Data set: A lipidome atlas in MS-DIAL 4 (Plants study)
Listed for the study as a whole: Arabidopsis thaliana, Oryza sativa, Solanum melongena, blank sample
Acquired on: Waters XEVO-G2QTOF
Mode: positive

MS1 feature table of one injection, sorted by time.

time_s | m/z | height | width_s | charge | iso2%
463 | 643.437 | 7.1e2 | 11 | - | -
463 | 445.378 | 6.6e2 | 12 | - | -
463 | 889.543 | 5.3e2 | 19 | - | -
463 | 268.719 | 4.8e2 | 8 | - | -
463 | 570.444 | 3.3e2 | 8 | - | -
463 | 748.609 | 3.0e2 | 8 | - | -
465 | 653.659 | 1.8e3 | 10 | - | -
465 | 635.635 | 1.1e3 | 12 | 1 | -
465 | 874.713 | 8.8e2 | 11 | - | -
465 | 943.818 | 7.1e2 | 15 | - | -
465 | 890.056 | 6.2e2 | 21 | - | -
465 | 195.122 | 5.3e2 | 12 | - | -
465 | 758.578 | 4.8e2 | 15 | - | -
465 | 879.756 | 4.2e2 | 11 | - | -
467 | 652.656 | 2.5e3 | 13 | - | -
467 | 894.539 | 1.5e3 | 7 | - | -
467 | 691.501 | 4.4e2 | 28 | - | -
469 | 1011.851 | 2.0e3 | 9 | 1 | -
469 | 923.781 | 1.9e3 | 11 | 1 | -
469 | 1010.842 | 1.7e3 | 8 | - | -
469 | 680.633 | 1.5e3 | 8 | - | -
469 | 695.636 | 4.6e2 | 7 | - | -
470 | 908.773 | 1.3e3 | 10 | - | -
470 | 748.683 | 8.5e2 | 13 | - | -
470 | 830.731 | 7.8e2 | 7 | - | -
470 | 996.832 | 4.8e2 | 8 | - | -
471 | 392.287 | 2.7e3 | 131 | - | -
471 | 656.616 | 2.3e3 | 12 | - | -
471 | 818.743 | 7.1e2 | 9 | - | -
471 | 676.607 | 5.3e2 | 13 | - | -
471 | 974.878 | 4.0e2 | 18 | - | -
472 | 819.719 | 8.3e2 | 7 | - | -
472 | 688.500 | 8.2e2 | 17 | - | -
472 | 677.604 | 5.0e2 | 11 | - | -
472 | 114.092 | 4.3e2 | 28 | - | -
472 | 199.168 | 3.4e2 | 18 | - | -
474 | 995.852 | 1.5e3 | 9 | - | -
474 | 962.807 | 1.2e3 | 9 | - | -
474 | 964.861 | 7.5e2 | 15 | - | -
474 | 756.541 | 6.9e2 | 28 | - | -
474 | 279.156 | 6.5e2 | 13 | - | -
474 | 884.752 | 5.2e2 | 25 | - | -
474 | 948.944 | 4.6e2 | 16 | - | -
476 | 171.149 | 9.9e2 | 26 | - | -
476 | 449.342 | 9.0e2 | 8 | - | -
476 | 139.041 | 3.4e2 | 16 | - | -
477 | 797.729 | 1.3e3 | 6 | - | -
477 | 822.675 | 1.1e3 | 9 | - | -
477 | 690.507 | 8.4e2 | 29 | - | -
477 | 1010.833 | 4.0e2 | 15 | - | -
477 | 890.548 | 3.6e2 | 13 | - | -
477 | 764.527 | 3.6e2 | 15 | - | -
480 | 822.722 | 1.3e3 | 12 | - | -
480 | 680.696 | 1.2e3 | 11 | - | -
480 | 1037.871 | 8.1e2 | 18 | - | -
480 | 965.848 | 6.5e2 | 11 | - | -
481 | 986.834 | 2.3e3 | 7 | - | -
481 | 942.803 | 8.1e2 | 8 | - | -
481 | 758.564 | 6.5e2 | 38 | - | -
481 | 998.839 | 5.0e2 | 22 | - | -
481 | 926.752 | 3.9e2 | 13 | - | -
483 | 1000.854 | 1.2e3 | 17 | - | -
483 | 873.573 | 8.2e2 | 35 | - | -
483 | 984.826 | 7.5e2 | 7 | - | -
483 | 167.032 | 3.8e2 | 18 | - | -
485 | 1012.854 | 2.6e3 | 7 | 1 | -
485 | 917.697 | 2.1e3 | 8 | - | -
485 | 967.828 | 1.6e3 | 10 | - | -
485 | 910.783 | 1.6e3 | 7 | - | -
485 | 952.808 | 1.2e3 | 11 | 1 | -
485 | 919.696 | 8.0e2 | 8 | - | -
485 | 896.550 | 7.3e2 | 12 | - | -
485 | 824.737 | 6.7e2 | 9 | - | -
485 | 971.859 | 5.0e2 | 13 | - | -
485 | 998.882 | 2.9e2 | 11 | - | -
487 | 859.751 | 2.3e3 | 11 | - | -
487 | 832.735 | 1.2e3 | 10 | 1 | -
487 | 945.840 | 8.2e2 | 8 | - | -
487 | 860.770 | 7.0e2 | 9 | - | -
487 | 861.757 | 4.0e2 | 8 | - | -
487 | 780.569 | 4.0e2 | 12 | - | -
488 | 820.734 | 2.5e3 | 9 | - | -
488 | 754.720 | 2.3e3 | 11 | 1 | -
488 | 1057.867 | 2.2e3 | 6 | 1 | 34
488 | 821.756 | 9.9e2 | 7 | - | -
490 | 427.384 | 1.1e3 | 9 | 1 | -
490 | 658.610 | 1.0e3 | 6 | - | -
490 | 981.798 | 7.2e2 | 7 | - | -
490 | 167.034 | 6.2e2 | 12 | - | -
490 | 1009.893 | 6.0e2 | 10 | - | -
490 | 654.622 | 5.5e2 | 12 | - | -
490 | 199.169 | 4.7e2 | 17 | - | -
490 | 899.057 | 4.6e2 | 10 | - | -
491 | 950.815 | 1.6e3 | 9 | - | -
491 | 111.092 | 8.0e2 | 20 | - | -
492 | 1038.860 | 1.9e3 | 9 | - | -
492 | 893.538 | 1.5e3 | 6 | 1 | -
492 | 943.712 | 1.4e3 | 9 | - | -
492 | 1039.884 | 1.2e3 | 5 | - | -
492 | 936.796 | 1.0e3 | 6 | - | -
492 | 604.603 | 1.0e3 | 9 | - | -
492 | 1129.312 | 5.8e2 | 7 | - | -
492 | 714.515 | 5.7e2 | 22 | - | -
492 | 393.292 | 4.1e2 | 17 | - | -
492 | 908.523 | 3.5e2 | 9 | - | -
494 | 630.615 | 1.6e3 | 6 | - | -
494 | 993.840 | 1.1e3 | 12 | - | -
494 | 889.772 | 6.7e2 | 11 | - | -
494 | 251.182 | 6.7e2 | 21 | - | -
494 | 892.534 | 6.5e2 | 6 | - | -
494 | 993.904 | 4.3e2 | 11 | - | -
494 | 241.202 | 3.8e2 | 12 | - | -
495 | 885.769 | 1.5e3 | 9 | - | -
495 | 427.372 | 1.3e3 | 12 | - | -
495 | 551.539 | 1.0e3 | 6 | - | -
495 | 813.638 | 9.2e2 | 6 | - | -
495 | 680.681 | 9.0e2 | 16 | - | -
495 | 784.550 | 3.2e2 | 15 | - | -
497 | 888.795 | 2.0e3 | 8 | - | -
497 | 992.875 | 1.8e3 | 12 | - | -
497 | 725.675 | 1.7e3 | 8 | - | -
497 | 849.750 | 9.4e2 | 11 | - | -
497 | 710.476 | 7.0e2 | 12 | - | -
497 | 962.835 | 6.9e2 | 9 | - | -
497 | 917.788 | 4.7e2 | 8 | - | -
497 | 419.321 | 4.7e2 | 18 | - | -
497 | 903.830 | 4.2e2 | 9 | - | -
498 | 893.698 | 2.7e3 | 9 | - | -
498 | 988.850 | 2.4e3 | 9 | 1 | -
498 | 872.644 | 2.3e3 | 8 | - | -
498 | 886.788 | 1.8e3 | 9 | - | -
498 | 1023.890 | 1.7e3 | 5 | - | -
498 | 857.770 | 9.2e2 | 8 | - | -
498 | 929.838 | 5.8e2 | 9 | - | -
498 | 946.842 | 5.6e2 | 9 | - | -
498 | 715.508 | 4.5e2 | 19 | - | -
500 | 1002.872 | 1.2e3 | 6 | - | -
500 | 956.834 | 5.4e2 | 12 | 1 | -
500 | 958.803 | 2.9e2 | 8 | - | -
502 | 834.751 | 1.2e3 | 6 | 1 | -
502 | 921.739 | 5.1e2 | 10 | - | -
502 | 1017.879 | 3.0e2 | 9 | - | -
503 | 1014.869 | 2.6e3 | 7 | 1 | -
503 | 919.713 | 2.5e3 | 9 | 1 | -
503 | 954.813 | 1.9e3 | 12 | - | -
503 | 912.796 | 1.7e3 | 8 | - | -
503 | 969.827 | 1.4e3 | 13 | 1 | -
503 | 986.857 | 7.9e2 | 7 | - | -
503 | 251.186 | 7.3e2 | 6 | - | -
503 | 901.601 | 6.3e2 | 6 | - | -
503 | 973.805 | 3.2e2 | 8 | - | -
505 | 905.761 | 1.4e3 | 12 | - | -
505 | 969.842 | 1.4e3 | 11 | 1 | -
505 | 796.741 | 5.7e2 | 13 | - | -
505 | 1019.867 | 5.3e2 | 4 | - | -
505 | 128.106 | 4.2e2 | 42 | - | -
506 | 860.767 | 2.0e3 | 12 | - | -
506 | 129.103 | 8.9e2 | 28 | - | -
506 | 1028.882 | 6.7e2 | 7 | - | -
506 | 1011.891 | 6.1e2 | 7 | - | -
506 | 171.139 | 4.9e2 | 17 | - | -
506 | 977.828 | 3.3e2 | 9 | - | -
507 | 861.792 | 9.7e2 | 8 | - | -
507 | 714.496 | 8.3e2 | 8 | - | -
507 | 167.030 | 4.7e2 | 11 | - | -
507 | 890.048 | 4.0e2 | 6 | - | -
507 | 449.330 | 3.6e2 | 10 | - | -
508 | 736.684 | 2.3e3 | 8 | - | -
508 | 946.714 | 1.4e3 | 8 | - | -
508 | 982.855 | 5.1e2 | 9 | 1 | -
508 | 715.513 | 4.7e2 | 10 | - | -
509 | 980.844 | 2.1e3 | 8 | - | -
509 | 998.831 | 1.2e3 | 7 | - | -
509 | 972.838 | 5.5e2 | 5 | - | -
509 | 840.747 | 5.4e2 | 6 | - | -
509 | 924.451 | 5.0e2 | 7 | - | -
511 | 953.829 | 2.7e3 | 7 | 1 | -
511 | 938.817 | 2.2e3 | 7 | - | -
511 | 762.706 | 1.9e3 | 4 | - | -
511 | 925.641 | 1.5e3 | 8 | - | -
511 | 981.830 | 1.4e3 | 7 | - | -
511 | 1054.889 | 1.3e3 | 7 | - | -
511 | 926.690 | 8.5e2 | 7 | - | -
511 | 822.754 | 7.8e2 | 8 | 1 | -
512 | 690.501 | 6.9e2 | 7 | - | -
512 | 195.124 | 5.1e2 | 33 | - | -
513 | 996.877 | 1.7e3 | 4 | - | -
513 | 228.197 | 5.8e2 | 6 | - | -
514 | 964.851 | 1.7e3 | 8 | - | -
514 | 279.160 | 9.2e2 | 48 | - | -
514 | 118.088 | 9.0e2 | 3 | - | -
514 | 714.516 | 8.9e2 | 14 | - | -
515 | 664.603 | 1.5e3 | 11 | - | -
515 | 893.548 | 9.6e2 | 10 | 1 | -
515 | 171.150 | 8.5e2 | 60 | - | -
515 | 978.858 | 8.1e2 | 11 | - | -
515 | 1202.327 | 7.2e2 | 4 | - | -
515 | 784.548 | 5.9e2 | 10 | 1 | -
515 | 957.765 | 4.0e2 | 7 | - | -
515 | 810.758 | 3.5e2 | 12 | - | -
515 | 169.134 | 3.0e2 | 17 | - | -
516 | 912.812 | 8.1e2 | 14 | - | -
516 | 837.768 | 4.3e2 | 9 | - | -
518 | 991.859 | 2.2e3 | 11 | 1 | -
518 | 953.799 | 9.1e2 | 16 | - | -
518 | 712.502 | 9.1e2 | 27 | - | -
518 | 956.790 | 7.0e2 | 9 | - | -
518 | 863.772 | 4.7e2 | 8 | - | -
518 | 338.341 | 4.5e2 | 9 | - | -
518 | 1006.872 | 4.4e2 | 20 | 1 | -
518 | 195.121 | 3.8e2 | 12 | - | -
518 | 717.646 | 3.5e2 | 10 | - | -
518 | 691.505 | 3.4e2 | 8 | - | -
520 | 1570.429 | 5.7e2 | 6 | - | -
520 | 931.831 | 5.2e2 | 8 | - | -
520 | 139.123 | 4.7e2 | 8 | - | -
520 | 897.725 | 3.7e2 | 7 | - | -
520 | 960.821 | 3.5e2 | 15 | - | -
522 | 814.745 | 9.9e2 | 8 | - | -
522 | 199.170 | 7.1e2 | 22 | - | -
522 | 151.098 | 6.5e2 | 13 | - | -
522 | 977.852 | 6.0e2 | 11 | - | -
522 | 665.625 | 4.0e2 | 18 | - | -
523 | 921.730 | 2.0e3 | 8 | 1 | -
523 | 1017.883 | 1.9e3 | 10 | - | -
523 | 792.746 | 7.0e2 | 11 | - | -
523 | 682.637 | 6.3e2 | 16 | - | -
523 | 665.598 | 5.8e2 | 12 | - | -
523 | 791.728 | 5.7e2 | 9 | - | -
524 | 710.679 | 1.3e3 | 15 | - | -
524 | 984.864 | 5.0e2 | 13 | - | -
527 | 595.565 | 2.8e3 | 5 | - | -
527 | 706.650 | 2.2e3 | 9 | - | -
527 | 884.806 | 2.0e3 | 7 | - | -
527 | 956.838 | 1.9e3 | 16 | 1 | -
527 | 997.866 | 1.9e3 | 13 | - | -
527 | 947.747 | 1.8e3 | 11 | 1 | -
527 | 755.718 | 1.4e3 | 9 | - | -
527 | 740.719 | 1.1e3 | 10 | - | -
527 | 1030.895 | 1.1e3 | 13 | - | -
527 | 717.633 | 1.0e3 | 13 | - | -
527 | 863.784 | 9.3e2 | 12 | 1 | -
527 | 828.767 | 7.6e2 | 11 | - | -
527 | 998.845 | 5.5e2 | 10 | - | -
527 | 688.488 | 5.3e2 | 52 | - | -
527 | 156.140 | 4.1e2 | 15 | - | -
527 | 418.245 | 3.5e2 | 12 | - | -
527 | 1019.882 | 3.1e2 | 10 | - | -
529 | 1042.891 | 2.6e3 | 13 | 1 | -
529 | 395.367 | 1.6e3 | 13 | - | -
529 | 882.793 | 1.2e3 | 10 | - | -
529 | 910.797 | 6.6e2 | 6 | - | -
529 | 997.892 | 6.5e2 | 16 | - | -
529 | 845.697 | 4.5e2 | 17 | - | -
529 | 371.315 | 4.5e2 | 25 | - | -
531 | 147.932 | 2.3e3 | 12 | - | -
531 | 190.959 | 2.1e3 | 12 | - | -
531 | 764.534 | 2.1e3 | 10 | 1 | -
531 | 149.931 | 1.9e3 | 20 | - | -
531 | 392.291 | 1.6e3 | 20 | - | -
531 | 907.520 | 1.4e3 | 10 | - | -
531 | 758.572 | 1.3e3 | 13 | - | -
531 | 714.503 | 1.3e3 | 16 | 1 | -
531 | 712.489 | 1.2e3 | 16 | - | -
531 | 738.697 | 1.1e3 | 13 | - | -
531 | 895.539 | 1.0e3 | 8 | - | -
531 | 757.554 | 9.9e2 | 6 | 1 | -
531 | 778.543 | 7.8e2 | 15 | - | -
531 | 690.511 | 7.0e2 | 18 | - | -
531 | 1005.864 | 6.3e2 | 12 | - | -
533 | 964.832 | 2.0e3 | 8 | - | -
533 | 367.336 | 1.5e3 | 6 | - | -
533 | 726.686 | 1.5e3 | 11 | - | -
533 | 756.540 | 1.3e3 | 13 | - | -
533 | 970.894 | 1.2e3 | 16 | - | -
533 | 873.570 | 7.2e2 | 34 | - | -
533 | 780.545 | 7.0e2 | 12 | 1 | -
533 | 710.469 | 3.4e2 | 13 | - | -
534 | 964.818 | 1.1e3 | 9 | - | -
534 | 700.689 | 1.1e3 | 11 | - | -
534 | 894.551 | 9.7e2 | 9 | - | -
534 | 782.564 | 4.9e2 | 18 | - | -
534 | 428.384 | 3.0e2 | 10 | - | -
535 | 980.856 | 1.6e3 | 15 | 1 | -
535 | 966.856 | 1.3e3 | 10 | - | -
535 | 449.337 | 6.8e2 | 28 | - | -
535 | 151.096 | 6.4e2 | 19 | - | -
536 | 892.814 | 1.4e3 | 8 | - | -
536 | 764.717 | 1.0e3 | 9 | 1 | -
536 | 419.312 | 6.3e2 | 21 | - | -
536 | 1038.982 | 4.8e2 | 20 | - | -
536 | 338.346 | 4.1e2 | 14 | - | -
538 | 383.368 | 1.9e3 | 8 | - | -
538 | 891.800 | 1.2e3 | 27 | - | -
538 | 951.806 | 8.0e2 | 6 | - | -
538 | 890.795 | 5.1e2 | 8 | - | -
538 | 156.114 | 3.8e2 | 14 | - | -
538 | 778.525 | 3.0e2 | 9 | - | -
539 | 914.808 | 2.0e3 | 7 | - | -
539 | 698.681 | 1.4e3 | 8 | - | -
539 | 545.497 | 6.2e2 | 7 | - | -
539 | 1006.887 | 5.5e2 | 8 | - | -
539 | 199.168 | 5.1e2 | 18 | - | -
539 | 450.352 | 3.5e2 | 13 | - | -
541 | 790.735 | 2.8e3 | 11 | 1 | -
541 | 882.756 | 2.4e3 | 8 | - | -
541 | 898.734 | 9.0e2 | 4 | - | -
541 | 947.845 | 8.3e2 | 8 | - | -
541 | 690.493 | 7.0e2 | 8 | - | -
541 | 837.729 | 6.6e2 | 5 | - | -
541 | 228.197 | 6.0e2 | 12 | - | -
541 | 169.137 | 3.7e2 | 7 | - | -
541 | 675.604 | 5.5e2 | 14 | - | -
541 | 428.377 | 5.2e2 | 15 | - | -
541 | 419.318 | 4.3e2 | 19 | - | -
542 | 817.747 | 7.2e2 | 6 | - | -
542 | 444.406 | 3.9e2 | 16 | - | -
542 | 865.766 | 3.0e2 | 7 | - | -
543 | 1018.890 | 2.5e3 | 7 | 1 | -
543 | 726.695 | 1.8e3 | 10 | 1 | -
543 | 816.754 | 1.3e3 | 6 | - | -
543 | 395.363 | 1.1e3 | 13 | - | -
543 | 537.428 | 7.9e2 | 22 | - | -
543 | 1032.905 | 6.8e2 | 11 | - | -
544 | 923.737 | 2.5e3 | 6 | 1 | 22
544 | 958.847 | 2.4e3 | 6 | - | -
544 | 973.851 | 1.7e3 | 10 | 1 | -
544 | 916.822 | 1.7e3 | 6 | - | -
544 | 1033.914 | 7.7e2 | 6 | - | -
544 | 718.648 | 6.5e2 | 9 | - | -
544 | 840.747 | 5.7e2 | 5 | - | -
544 | 1021.894 | 4.7e2 | 10 | - | -
544 | 903.553 | 4.5e2 | 6 | - | -
544 | 128.109 | 4.5e2 | 22 | - | -
546 | 1096.928 | 1.3e3 | 7 | 1 | -
546 | 986.865 | 9.5e2 | 17 | - | -
546 | 715.501 | 4.7e2 | 19 | - | -
546 | 167.031 | 3.5e2 | 15 | - | -
546 | 735.677 | 3.5e2 | 15 | - | -
548 | 733.656 | 2.5e3 | 6 | 1 | -
548 | 1367.233 | 2.4e3 | 8 | - | -
548 | 605.587 | 1.4e3 | 12 | - | -
548 | 831.784 | 6.9e2 | 8 | - | -
548 | 951.756 | 6.4e2 | 14 | - | -
548 | 929.621 | 5.8e2 | 12 | - | -
548 | 195.125 | 5.6e2 | 17 | - | -
548 | 228.200 | 3.9e2 | 12 | - | -
550 | 688.691 | 2.0e3 | 12 | - | -
550 | 1045.905 | 1.5e3 | 12 | 1 | -
550 | 999.869 | 1.3e3 | 11 | - | -
550 | 998.858 | 1.2e3 | 16 | - | -
550 | 783.764 | 6.1e2 | 15 | - | -
550 | 151.098 | 4.9e2 | 23 | - | -
550 | 716.516 | 4.6e2 | 12 | - | -
550 | 780.540 | 4.6e2 | 6 | - | -
552 | 883.797 | 1.8e3 | 9 | 1 | -
552 | 1044.904 | 1.3e3 | 15 | - | -
552 | 819.761 | 1.1e3 | 9 | - | -
552 | 968.855 | 8.1e2 | 12 | - | -
552 | 139.124 | 4.3e2 | 22 | - | -
554 | 706.644 | 2.5e3 | 10 | 1 | -
554 | 1023.894 | 1.7e3 | 12 | - | -
554 | 890.818 | 1.4e3 | 10 | - | -
554 | 738.728 | 5.0e2 | 9 | - | -
554 | 171.133 | 4.7e2 | 10 | - | -
554 | 1034.897 | 3.2e2 | 20 | - | -
554 | 1072.923 | 3.1e2 | 9 | - | -
557 | 961.814 | 1.8e3 | 8 | - | -
557 | 1070.931 | 1.6e3 | 7 | - | -
557 | 960.834 | 1.3e3 | 12 | - | -
557 | 975.774 | 1.2e3 | 10 | - | -
557 | 251.187 | 1.2e3 | 34 | - | -
558 | 978.866 | 1.5e3 | 8 | - | -
558 | 745.671 | 1.3e3 | 9 | - | -
558 | 979.854 | 1.1e3 | 7 | - | -
558 | 768.740 | 1.1e3 | 17 | - | -
558 | 893.529 | 6.9e2 | 28 | - | -
558 | 393.291 | 4.2e2 | 20 | - | -
558 | 428.384 | 2.9e2 | 15 | - | -
559 | 623.599 | 9.5e2 | 11 | - | -
559 | 1026.955 | 6.3e2 | 6 | - | -
559 | 857.799 | 4.2e2 | 9 | - | -
561 | 917.844 | 1.5e3 | 6 | - | -
561 | 682.638 | 1.3e3 | 9 | - | -
561 | 766.732 | 8.8e2 | 8 | - | -
561 | 605.574 | 4.9e2 | 6 | - | -
561 | 894.549 | 4.5e2 | 18 | - | -
561 | 420.307 | 4.0e2 | 12 | - | -
561 | 1024.934 | 8.7e2 | 8 | - | -
561 | 852.797 | 5.8e2 | 9 | - | -
561 | 895.556 | 4.5e2 | 13 | - | -
561 | 114.096 | 3.4e2 | 17 | - | -
563 | 998.927 | 6.8e2 | 10 | - | -
563 | 893.816 | 4.1e2 | 17 | - | -
563 | 1050.922 | 4.1e2 | 7 | - | -
563 | 755.718 | 3.3e2 | 7 | - | -
564 | 920.850 | 2.0e3 | 6 | - | -
564 | 151.100 | 5.6e2 | 9 | - | -
564 | 156.141 | 3.1e2 | 19 | - | -
564 | 450.354 | 3.0e2 | 9 | - | -
